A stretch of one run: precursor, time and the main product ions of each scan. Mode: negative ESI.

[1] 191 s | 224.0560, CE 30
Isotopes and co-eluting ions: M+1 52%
data = {61.9885: 4, 74.0249: 6, 80.9651: 4, 100.0038: 100, 123.0448: 43, 144.9094: 4, 164.0350: 8, 165.0431: 13, 180.0657: 22, 224.0559: 13}

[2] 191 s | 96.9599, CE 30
data = {78.9589: 9, 96.9600: 100}

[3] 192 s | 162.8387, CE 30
data = {59.0137: 2, 91.0550: 1, 119.0501: 1, 162.8387: 100}

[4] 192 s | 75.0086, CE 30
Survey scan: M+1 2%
data = {72.9931: 1, 75.0086: 100}

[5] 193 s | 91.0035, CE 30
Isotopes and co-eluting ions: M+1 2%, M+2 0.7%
data = {44.9981: 100}

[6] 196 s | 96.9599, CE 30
data = {78.9589: 9, 96.9600: 100}

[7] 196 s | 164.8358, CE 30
data = {52.0087: 2, 121.0293: 40, 136.0397: 2, 147.0452: 11, 149.0000: 1, 164.8358: 100}

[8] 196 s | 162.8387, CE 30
data = {59.0136: 1, 91.0551: 1, 119.0503: 1, 162.8386: 100}

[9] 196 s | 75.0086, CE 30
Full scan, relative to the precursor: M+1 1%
data = {72.9930: 1, 75.0086: 100}

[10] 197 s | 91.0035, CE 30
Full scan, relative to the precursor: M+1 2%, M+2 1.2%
data = {44.9981: 100}

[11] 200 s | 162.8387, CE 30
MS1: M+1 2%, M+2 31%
data = {59.0138: 1, 91.0552: 1, 119.0502: 1, 160.0400: 2, 162.8386: 100}

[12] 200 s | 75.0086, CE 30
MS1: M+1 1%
data = {72.9930: 1, 75.0086: 100}

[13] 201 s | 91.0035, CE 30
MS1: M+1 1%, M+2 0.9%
data = {44.9981: 100}

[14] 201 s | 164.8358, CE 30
data = {121.0293: 100, 147.0449: 4, 164.8359: 48}

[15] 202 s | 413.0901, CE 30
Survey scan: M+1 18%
data = {103.9808: 2, 128.9155: 2, 217.0735: 1, 333.1336: 44, 334.1389: 2, 385.1599: 2, 413.0899: 100}

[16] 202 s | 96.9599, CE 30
data = {78.9588: 9, 96.9600: 100}

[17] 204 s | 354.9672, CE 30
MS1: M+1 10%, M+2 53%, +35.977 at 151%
data = {125.8730: 100, 183.8790: 10, 196.8866: 9, 197.1292: 6, 217.9805: 10, 231.0121: 12, 238.9335: 16, 252.9482: 26, 275.0013: 68, 318.9893: 12}

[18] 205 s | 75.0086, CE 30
data = {72.9930: 1, 75.0086: 100}

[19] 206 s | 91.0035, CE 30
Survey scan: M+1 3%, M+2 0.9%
data = {44.9981: 100}

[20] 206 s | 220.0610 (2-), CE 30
data = {79.9574: 17, 80.9654: 19, 100.0040: 60, 119.0500: 75, 124.0075: 11, 145.0293: 8, 146.0611: 15, 148.0761: 26, 176.0712: 100, 220.0625: 49}

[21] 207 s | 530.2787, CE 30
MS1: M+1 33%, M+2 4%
data = {58.9209: 4, 65.8949: 1, 80.9652: 1, 530.2780: 100}

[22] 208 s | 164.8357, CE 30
data = {121.0293: 100, 121.0657: 3, 147.0441: 4, 164.8358: 53}

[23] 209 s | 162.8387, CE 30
data = {58.0195: 1, 59.0137: 1, 73.0298: 1, 79.9573: 2, 91.0553: 2, 119.0499: 1, 162.8388: 100}

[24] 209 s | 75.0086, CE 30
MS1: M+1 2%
data = {72.9930: 1, 75.0086: 100}

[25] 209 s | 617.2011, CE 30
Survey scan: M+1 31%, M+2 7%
data = {80.9652: 4, 212.0019: 100}

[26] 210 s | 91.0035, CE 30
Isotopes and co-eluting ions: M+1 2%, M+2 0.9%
data = {44.9981: 100}

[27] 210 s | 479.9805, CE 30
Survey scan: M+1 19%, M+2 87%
data = {113.0241: 5, 184.8865: 5, 196.8856: 4, 198.8657: 10, 212.0033: 6, 226.8607: 4, 245.0128: 6, 283.2631: 17, 299.8890: 6, 444.0038: 100}

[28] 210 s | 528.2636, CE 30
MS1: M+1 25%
data = {80.9651: 1, 113.0245: 1, 212.0019: 2, 352.2194: 1, 528.2625: 100}

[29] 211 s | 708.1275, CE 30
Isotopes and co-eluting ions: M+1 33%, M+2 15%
data = {80.9650: 4, 212.0018: 100, 213.0047: 2, 348.0858: 2}

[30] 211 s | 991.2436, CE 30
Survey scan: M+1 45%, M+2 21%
data = {143.0459: 4, 160.0070: 4, 239.0668: 2, 296.0881: 13, 314.0985: 15, 330.0758: 6, 348.0855: 100, 349.0886: 3}

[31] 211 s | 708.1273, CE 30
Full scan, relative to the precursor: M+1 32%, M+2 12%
data = {79.9573: 2, 80.9650: 6, 212.0019: 100, 213.0051: 30, 213.9635: 11, 213.9986: 36}

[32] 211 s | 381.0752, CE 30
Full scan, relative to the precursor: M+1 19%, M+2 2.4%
data = {61.9882: 3, 79.9574: 26, 80.9651: 19, 212.1068: 3, 213.1113: 3, 241.0944: 4, 255.1140: 33, 256.1168: 100, 303.0896: 3, 319.1385: 5}

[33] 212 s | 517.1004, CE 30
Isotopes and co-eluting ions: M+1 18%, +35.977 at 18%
data = {180.2056: 3, 239.0667: 7, 280.0916: 5, 292.0900: 9, 295.0355: 4, 336.0819: 15, 370.0680: 100}

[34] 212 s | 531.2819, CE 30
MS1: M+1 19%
data = {58.9206: 1, 59.0324: 4, 69.9299: 1, 128.0353: 1, 179.8529: 1, 212.0018: 2, 241.1180: 1, 323.1729: 1, 465.9523: 1, 531.2811: 100}

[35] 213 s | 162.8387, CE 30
data = {44.9980: 1, 59.0137: 1, 79.9574: 1, 91.0552: 2, 92.9813: 1, 119.0504: 1, 162.8388: 100}

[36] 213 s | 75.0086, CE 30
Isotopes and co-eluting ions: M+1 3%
data = {72.9930: 1, 75.0086: 100}

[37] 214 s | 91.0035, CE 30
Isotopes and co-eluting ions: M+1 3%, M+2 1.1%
data = {44.9981: 100}

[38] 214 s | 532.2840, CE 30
data = {59.0325: 1, 59.1435: 3, 532.2796: 100}

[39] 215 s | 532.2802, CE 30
data = {59.0324: 1, 59.1434: 3, 532.2796: 100}

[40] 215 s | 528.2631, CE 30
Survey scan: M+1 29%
data = {113.0241: 1, 285.0761: 5, 344.9862: 1, 352.2204: 1, 380.9930: 1, 381.9944: 2, 528.2618: 100}

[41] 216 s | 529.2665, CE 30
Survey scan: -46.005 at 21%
data = {58.9209: 9, 80.9651: 2, 165.0195: 3, 223.0608: 2, 225.0775: 2, 285.0763: 50, 286.0796: 4, 327.0725: 2, 447.1302: 3, 529.2659: 100}

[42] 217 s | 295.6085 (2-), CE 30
data = {79.9573: 10, 80.9651: 100, 96.9600: 7, 124.0073: 12, 126.0026: 10, 295.6086: 57, 494.2548: 4, 509.2408: 13, 510.2522: 94, 511.2555: 26}

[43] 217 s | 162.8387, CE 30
data = {59.0137: 1, 73.0293: 1, 79.9571: 1, 91.0552: 2, 119.0503: 1, 162.8387: 100}

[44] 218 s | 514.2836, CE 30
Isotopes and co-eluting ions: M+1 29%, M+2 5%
data = {57.1436: 4, 514.2827: 100}

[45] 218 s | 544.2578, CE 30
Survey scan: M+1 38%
data = {61.9882: 1, 80.9651: 1, 113.0242: 1, 122.9750: 1, 124.0072: 1, 127.8698: 1, 245.0361: 1, 369.1118: 4, 465.1864: 1, 544.2572: 100}

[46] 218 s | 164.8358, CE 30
data = {72.0091: 2, 72.9926: 1, 79.0649: 1, 95.9074: 1, 120.0448: 1, 121.0293: 52, 147.0449: 10, 148.0484: 1, 164.8358: 100}

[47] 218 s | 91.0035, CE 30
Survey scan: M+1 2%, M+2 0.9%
data = {44.9981: 100}

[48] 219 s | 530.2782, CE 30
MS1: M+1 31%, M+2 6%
data = {58.9207: 4, 530.2759: 100}

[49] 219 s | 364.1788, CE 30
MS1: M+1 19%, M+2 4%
data = {285.1239: 3, 364.1781: 100}

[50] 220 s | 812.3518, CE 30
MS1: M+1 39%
data = {528.2623: 100, 529.2653: 5}

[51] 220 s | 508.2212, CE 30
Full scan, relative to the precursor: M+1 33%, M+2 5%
data = {167.0355: 1, 192.0334: 1, 261.1030: 1, 328.1587: 4, 330.1738: 6, 508.2210: 100}

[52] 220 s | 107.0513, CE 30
data = {42.1636: 7, 59.0141: 7, 60.4590: 6, 77.6582: 6, 83.6936: 8, 92.6900: 6, 107.0501: 100}

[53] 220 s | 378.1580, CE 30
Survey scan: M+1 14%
data = {80.9648: 1, 124.0073: 1, 304.1219: 12, 316.1581: 15, 378.1567: 100}

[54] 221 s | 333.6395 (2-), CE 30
data = {78.9589: 4, 80.9651: 2, 124.0072: 2, 152.9955: 2, 171.0061: 3, 296.6210: 8, 297.1225: 3, 333.6391: 100, 496.2729: 4, 514.2835: 6}

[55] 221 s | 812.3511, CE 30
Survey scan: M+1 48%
data = {123.1538: 3, 243.8415: 3, 508.2201: 9, 528.2626: 28, 529.2662: 44, 530.2720: 100, 531.2677: 7}

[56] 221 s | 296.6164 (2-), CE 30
data = {74.0247: 1, 79.9572: 2, 80.9650: 5, 96.9599: 4, 116.0352: 1, 296.6160: 100, 496.2729: 3, 497.2799: 1, 511.2542: 3, 512.2642: 3}

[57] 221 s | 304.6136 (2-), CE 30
data = {79.9573: 1, 80.9649: 4, 96.9599: 4, 124.0073: 1, 144.8282: 1, 175.0796: 2, 223.0450: 1, 304.6135: 100, 512.2646: 4, 513.2718: 1}

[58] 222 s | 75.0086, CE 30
data = {72.9930: 1, 75.0086: 100}

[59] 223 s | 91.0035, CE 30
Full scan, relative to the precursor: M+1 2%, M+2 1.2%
data = {44.9981: 100}

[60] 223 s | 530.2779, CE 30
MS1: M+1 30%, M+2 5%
data = {59.0324: 100, 113.0241: 12, 132.8253: 6, 133.0743: 12, 187.0072: 27, 357.0977: 12}

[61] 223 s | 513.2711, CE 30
data = {56.9197: 1, 57.0272: 1, 57.0311: 4, 337.0367: 1, 337.1161: 1, 346.1494: 1, 389.2076: 2, 426.1073: 1, 433.1820: 1, 513.2702: 100}

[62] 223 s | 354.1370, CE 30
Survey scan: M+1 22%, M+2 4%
data = {354.1369: 100, 354.2491: 1}

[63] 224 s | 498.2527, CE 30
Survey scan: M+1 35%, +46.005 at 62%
data = {80.9649: 1, 113.0239: 1, 245.0120: 1, 275.0208: 1, 321.0427: 1, 322.0469: 4, 323.0411: 1, 418.1239: 1, 434.1815: 1, 498.2514: 100}

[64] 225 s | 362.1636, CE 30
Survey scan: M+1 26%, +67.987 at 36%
data = {80.9653: 1, 124.0069: 1, 160.8416: 3, 202.9286: 1, 203.9156: 1, 203.9514: 1, 247.0063: 3, 274.1124: 1, 290.9968: 3, 362.1631: 100}

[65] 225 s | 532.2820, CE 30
data = {59.0324: 1, 532.2782: 100}

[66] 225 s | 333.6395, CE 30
data = {62.9910: 26, 78.9590: 100, 79.9570: 17, 80.9649: 32, 87.0450: 23, 152.9952: 48, 171.0063: 46, 221.1639: 14, 269.1771: 23, 297.1219: 23}

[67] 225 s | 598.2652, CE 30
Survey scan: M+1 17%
data = {530.2779: 100, 531.2830: 4, 552.2589: 2}

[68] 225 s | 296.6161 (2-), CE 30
data = {79.9573: 2, 80.9651: 4, 96.9598: 4, 227.3055: 1, 296.6161: 100, 496.2716: 3, 497.2792: 1, 511.2524: 1, 512.2667: 3, 513.2700: 1}

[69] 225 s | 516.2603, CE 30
data = {122.9755: 100, 187.0068: 2, 498.2549: 10}

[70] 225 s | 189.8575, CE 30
data = {61.9883: 10, 81.9530: 17, 82.9612: 5, 102.9484: 3, 107.0500: 54, 108.0535: 9, 109.0557: 5, 143.8649: 100, 161.8756: 8, 189.8577: 12}

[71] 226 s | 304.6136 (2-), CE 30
data = {74.0246: 3, 79.9572: 1, 80.9650: 2, 96.9599: 4, 116.0351: 4, 135.9833: 1, 223.1347: 1, 260.0107: 1, 304.6135: 100, 512.2650: 3}

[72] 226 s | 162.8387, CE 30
data = {59.0136: 1, 91.0552: 8, 119.0500: 6, 162.8387: 100}

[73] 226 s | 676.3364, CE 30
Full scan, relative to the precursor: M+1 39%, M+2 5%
data = {584.1921: 1, 676.3345: 100}

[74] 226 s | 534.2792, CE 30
data = {85.0294: 1, 113.0241: 2, 187.0072: 1, 358.1356: 2, 534.2823: 100}

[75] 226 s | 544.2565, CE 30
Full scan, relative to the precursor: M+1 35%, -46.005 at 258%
data = {80.9651: 2, 122.9761: 1, 124.0073: 5, 127.8703: 2, 151.0398: 1, 162.0228: 1, 187.0057: 1, 333.1269: 2, 526.2438: 1, 544.2571: 100}

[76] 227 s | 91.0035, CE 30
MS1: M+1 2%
data = {44.9981: 100}

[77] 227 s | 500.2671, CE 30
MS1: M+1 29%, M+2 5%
data = {500.0737: 1, 500.1126: 1, 500.2667: 100, 500.4203: 1, 500.4598: 1}

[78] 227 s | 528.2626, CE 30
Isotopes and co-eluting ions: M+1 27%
data = {528.0516: 1, 528.0945: 1, 528.2617: 100, 528.4293: 1, 528.4709: 1}

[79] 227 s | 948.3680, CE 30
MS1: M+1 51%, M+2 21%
data = {500.2665: 100, 501.2701: 5}

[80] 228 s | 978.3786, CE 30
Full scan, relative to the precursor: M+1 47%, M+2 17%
data = {500.2676: 9, 529.2657: 2, 530.2776: 100, 531.2808: 5}

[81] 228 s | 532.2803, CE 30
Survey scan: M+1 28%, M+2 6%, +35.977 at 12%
data = {59.0324: 1, 532.2792: 100}

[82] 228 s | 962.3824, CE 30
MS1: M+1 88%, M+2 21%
data = {500.2668: 4, 514.2827: 100, 515.2866: 6}

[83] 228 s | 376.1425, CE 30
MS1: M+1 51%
data = {332.1525: 100}

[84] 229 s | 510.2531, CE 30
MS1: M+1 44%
data = {152.9954: 1, 300.0264: 4, 301.0343: 5, 335.1163: 1, 447.0916: 8, 448.0934: 1, 510.2515: 100}

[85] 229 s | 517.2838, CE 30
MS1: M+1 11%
data = {516.2855: 17, 517.0819: 1, 517.2858: 100, 517.4902: 1}

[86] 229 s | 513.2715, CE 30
data = {56.9197: 1, 57.0312: 4, 513.2712: 100}

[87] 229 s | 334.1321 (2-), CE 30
data = {78.9590: 1, 124.0073: 2, 296.6207: 1, 334.1322: 100, 514.2832: 1}

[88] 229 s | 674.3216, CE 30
data = {74.9260: 4, 498.8588: 1, 603.1688: 2, 629.1906: 1, 639.1461: 7, 674.3198: 100}

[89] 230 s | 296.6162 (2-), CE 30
data = {78.9589: 1, 79.9572: 1, 80.9651: 1, 96.9599: 4, 163.0611: 1, 296.6160: 100, 496.2729: 3, 497.2779: 1, 512.2674: 1, 514.2784: 1}

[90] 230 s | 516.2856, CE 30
data = {96.9602: 1, 109.9348: 1, 113.0250: 1, 265.9080: 1, 341.1012: 1, 516.2850: 100}

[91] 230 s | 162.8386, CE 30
data = {91.0554: 3, 119.0501: 1, 162.8388: 100}

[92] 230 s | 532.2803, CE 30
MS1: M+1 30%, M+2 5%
data = {113.0241: 1, 124.0068: 1, 126.0031: 1, 166.0183: 1, 532.2805: 100}

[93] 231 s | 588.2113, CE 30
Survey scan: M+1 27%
data = {412.1786: 100, 413.1812: 5, 530.2775: 4, 588.2045: 2}

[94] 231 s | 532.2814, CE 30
data = {59.0324: 1, 532.2766: 100}

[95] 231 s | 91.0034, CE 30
data = {44.9981: 100}

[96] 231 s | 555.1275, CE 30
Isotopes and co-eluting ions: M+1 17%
data = {80.9650: 5, 85.0294: 4, 113.0242: 28, 175.0246: 11, 193.0349: 4, 253.1343: 100, 297.1243: 7, 379.1033: 21, 475.1973: 12, 555.1247: 4}

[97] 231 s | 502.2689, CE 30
data = {55.8088: 3, 502.2689: 100}

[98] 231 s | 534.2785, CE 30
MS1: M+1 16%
data = {297.1145: 1, 534.2822: 100}

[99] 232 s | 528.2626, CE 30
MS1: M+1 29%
data = {124.0071: 3, 528.2616: 100}

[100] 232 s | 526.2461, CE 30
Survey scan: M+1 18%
data = {113.0244: 1, 152.9956: 2, 193.0350: 1, 194.0377: 1, 349.1322: 1, 350.1338: 2, 447.1603: 1, 526.2458: 100}

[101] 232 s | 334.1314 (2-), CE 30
data = {78.9589: 2, 124.0070: 2, 152.9957: 1, 254.0538: 1, 296.6207: 5, 297.1223: 1, 334.1328: 100, 496.2760: 1, 514.2832: 3, 515.2848: 1}

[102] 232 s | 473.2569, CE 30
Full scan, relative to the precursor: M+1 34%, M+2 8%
data = {473.0765: 1, 473.1161: 1, 473.2557: 100, 473.4354: 1}

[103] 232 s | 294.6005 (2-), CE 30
data = {80.9648: 3, 96.9599: 100, 98.9560: 12, 98.9641: 2, 296.1099: 56, 296.6159: 61, 492.2414: 20, 493.2446: 84, 494.2463: 31, 495.2479: 8}

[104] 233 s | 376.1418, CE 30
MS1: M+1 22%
data = {124.0071: 100, 332.1529: 39, 376.1402: 66}

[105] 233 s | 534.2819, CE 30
data = {297.1137: 1, 455.1351: 1, 534.2821: 100}

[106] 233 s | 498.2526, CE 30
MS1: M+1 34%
data = {55.3622: 4, 498.2505: 100}

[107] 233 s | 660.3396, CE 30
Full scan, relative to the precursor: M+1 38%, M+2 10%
data = {614.2299: 1, 660.3389: 100}

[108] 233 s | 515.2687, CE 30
data = {514.2825: 42, 515.0821: 1, 515.2847: 100, 515.4884: 1}

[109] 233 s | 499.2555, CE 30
data = {55.4738: 4, 499.2546: 100}

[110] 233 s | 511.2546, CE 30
data = {56.9157: 3, 56.9196: 23, 113.0241: 1, 128.0588: 1, 128.0713: 1, 335.1153: 1, 335.2214: 1, 511.2550: 100}

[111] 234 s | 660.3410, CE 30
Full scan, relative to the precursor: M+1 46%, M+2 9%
data = {73.3726: 4, 660.3390: 100}

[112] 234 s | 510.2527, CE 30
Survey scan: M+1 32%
data = {56.6957: 4, 510.2513: 100}

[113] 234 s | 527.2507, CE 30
data = {113.0240: 2, 124.0071: 15, 132.0689: 1, 152.9955: 1, 175.0239: 1, 193.0343: 1, 351.1321: 1, 351.2156: 1, 447.1629: 3, 527.2494: 100}

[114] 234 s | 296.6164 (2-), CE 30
data = {96.9599: 5, 98.9556: 1, 113.0244: 1, 163.0609: 2, 296.6156: 100, 493.2442: 1, 494.2487: 1, 495.2518: 2, 496.2716: 3, 497.2753: 1}

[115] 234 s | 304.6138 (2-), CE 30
data = {79.9576: 1, 80.9649: 1, 96.9600: 5, 220.0994: 1, 241.6265: 1, 304.6136: 100, 511.2633: 1, 512.2675: 4, 513.2740: 1, 532.1425: 1}

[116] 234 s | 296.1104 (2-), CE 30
data = {80.9651: 2, 96.9599: 42, 98.9558: 10, 296.1099: 100, 492.2421: 10, 493.2458: 6, 494.2489: 33, 495.2527: 6, 496.2710: 12, 512.2607: 2}

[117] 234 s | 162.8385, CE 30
data = {59.0137: 2, 71.0138: 1, 85.0294: 1, 91.0551: 2, 101.0245: 1, 119.0500: 1, 127.1665: 1, 162.8388: 100}

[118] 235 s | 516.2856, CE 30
data = {515.2863: 26, 516.0795: 1, 516.1224: 1, 516.2813: 100, 516.4862: 1}

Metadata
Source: Mus musculus
Mass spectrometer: Thermo Orbitrap Exploris 120
Extract: 80% methanol-water
Material: ileal contents
Treatment: saline control (gavage)
Time: 8 weeks
Strain: C57BL/6J
Dose: 0 mg/kg
Title: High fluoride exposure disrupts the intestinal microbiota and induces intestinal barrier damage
